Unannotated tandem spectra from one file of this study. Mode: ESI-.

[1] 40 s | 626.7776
m/z (Th):
55.935, 56.455, 95.601, 126.904, 133.285, 136.411, 189.619, 221.152
Relative intensity:
5, 5, 5, 100, 6, 6, 6, 9

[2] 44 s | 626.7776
m/z (Th):
57.065, 126.904, 183.158, 221.153, 225.074
Relative intensity:
7, 100, 8, 11, 8

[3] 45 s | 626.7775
m/z (Th):
126.904, 180.198, 221.166, 226.283, 240.935
Relative intensity:
100, 11, 19, 13, 10

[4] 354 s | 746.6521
m/z (Th):
126.904
Relative intensity:
100

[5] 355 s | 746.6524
m/z (Th):
126.904
Relative intensity:
100

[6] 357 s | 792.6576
m/z (Th):
126.904, 128.070, 167.057, 168.065
Relative intensity:
100, 10, 7, 15

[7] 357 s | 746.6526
m/z (Th):
126.904
Relative intensity:
100

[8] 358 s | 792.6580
m/z (Th):
126.904, 128.070, 167.058, 168.065, 169.069, 204.102
Relative intensity:
100, 14, 22, 25, 8, 4

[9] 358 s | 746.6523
m/z (Th):
126.904
Relative intensity:
100

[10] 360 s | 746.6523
m/z (Th):
126.904
Relative intensity:
100

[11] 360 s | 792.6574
m/z (Th):
126.904, 128.070, 129.074, 167.058, 168.065, 169.069, 491.320, 492.323, 531.352, 532.355
Relative intensity:
52, 63, 14, 49, 100, 32, 26, 29, 13, 19

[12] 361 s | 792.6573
m/z (Th):
126.904, 128.070, 129.074, 167.058, 168.065, 169.069, 204.102, 205.106, 491.321, 492.324
Relative intensity:
41, 51, 14, 85, 100, 33, 17, 9, 11, 14

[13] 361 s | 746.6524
m/z (Th):
126.904
Relative intensity:
100

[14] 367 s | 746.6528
m/z (Th):
126.904
Relative intensity:
100

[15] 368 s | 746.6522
m/z (Th):
126.904
Relative intensity:
100

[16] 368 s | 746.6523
m/z (Th):
126.904
Relative intensity:
100

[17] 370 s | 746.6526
m/z (Th):
126.904, 215.098
Relative intensity:
100, 6

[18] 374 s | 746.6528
m/z (Th):
126.904
Relative intensity:
100

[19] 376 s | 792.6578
m/z (Th):
61.987, 77.920, 96.977, 101.962, 126.904, 174.049, 183.952, 221.191, 488.237
Relative intensity:
42, 22, 23, 22, 100, 20, 20, 40, 26

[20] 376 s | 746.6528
m/z (Th):
126.904
Relative intensity:
100

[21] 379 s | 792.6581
m/z (Th):
73.104, 126.903, 129.827, 189.821, 304.272, 350.972, 403.375
Relative intensity:
21, 100, 21, 21, 31, 21, 22

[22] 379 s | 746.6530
m/z (Th):
126.904
Relative intensity:
100

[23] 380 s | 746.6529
m/z (Th):
126.904
Relative intensity:
100

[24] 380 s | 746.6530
m/z (Th):
78.917, 126.904
Relative intensity:
5, 100

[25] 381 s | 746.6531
m/z (Th):
126.904
Relative intensity:
100

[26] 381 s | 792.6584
m/z (Th):
93.987, 126.904, 136.026, 221.200, 675.237
Relative intensity:
21, 100, 19, 25, 17

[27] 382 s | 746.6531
m/z (Th):
126.904
Relative intensity:
100

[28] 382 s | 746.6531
m/z (Th):
126.904
Relative intensity:
100

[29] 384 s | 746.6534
m/z (Th):
126.904
Relative intensity:
100

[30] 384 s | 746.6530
m/z (Th):
126.904
Relative intensity:
100

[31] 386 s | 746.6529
m/z (Th):
126.904, 304.302
Relative intensity:
100, 4

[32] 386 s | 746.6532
m/z (Th):
126.904
Relative intensity:
100

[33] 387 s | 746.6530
m/z (Th):
126.904
Relative intensity:
100

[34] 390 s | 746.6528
m/z (Th):
126.904
Relative intensity:
100

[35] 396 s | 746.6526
m/z (Th):
126.904, 304.273
Relative intensity:
100, 5

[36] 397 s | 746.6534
m/z (Th):
126.904
Relative intensity:
100

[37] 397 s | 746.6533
m/z (Th):
126.904, 304.288
Relative intensity:
100, 5

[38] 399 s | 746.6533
m/z (Th):
126.904
Relative intensity:
100

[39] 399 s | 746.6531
m/z (Th):
126.904
Relative intensity:
100

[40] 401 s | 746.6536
m/z (Th):
126.904, 221.213
Relative intensity:
100, 5

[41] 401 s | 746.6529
m/z (Th):
126.904
Relative intensity:
100

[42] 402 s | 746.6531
m/z (Th):
126.904
Relative intensity:
100

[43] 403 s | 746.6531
m/z (Th):
126.904, 215.087, 215.111, 304.292
Relative intensity:
100, 9, 12, 5

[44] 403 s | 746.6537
m/z (Th):
126.904
Relative intensity:
100

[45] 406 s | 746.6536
m/z (Th):
126.904, 221.217
Relative intensity:
100, 5

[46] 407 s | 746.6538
m/z (Th):
126.904, 228.171, 304.281
Relative intensity:
100, 4, 7

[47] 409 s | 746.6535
m/z (Th):
126.904
Relative intensity:
100

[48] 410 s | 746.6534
m/z (Th):
126.904, 304.282
Relative intensity:
100, 5

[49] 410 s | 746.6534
m/z (Th):
126.904, 221.207, 264.790
Relative intensity:
100, 5, 4

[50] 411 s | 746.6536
m/z (Th):
101.920, 121.873, 126.904, 304.268, 304.306, 371.877, 406.673, 739.791
Relative intensity:
6, 6, 100, 6, 8, 6, 6, 6

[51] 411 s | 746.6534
m/z (Th):
126.904
Relative intensity:
100
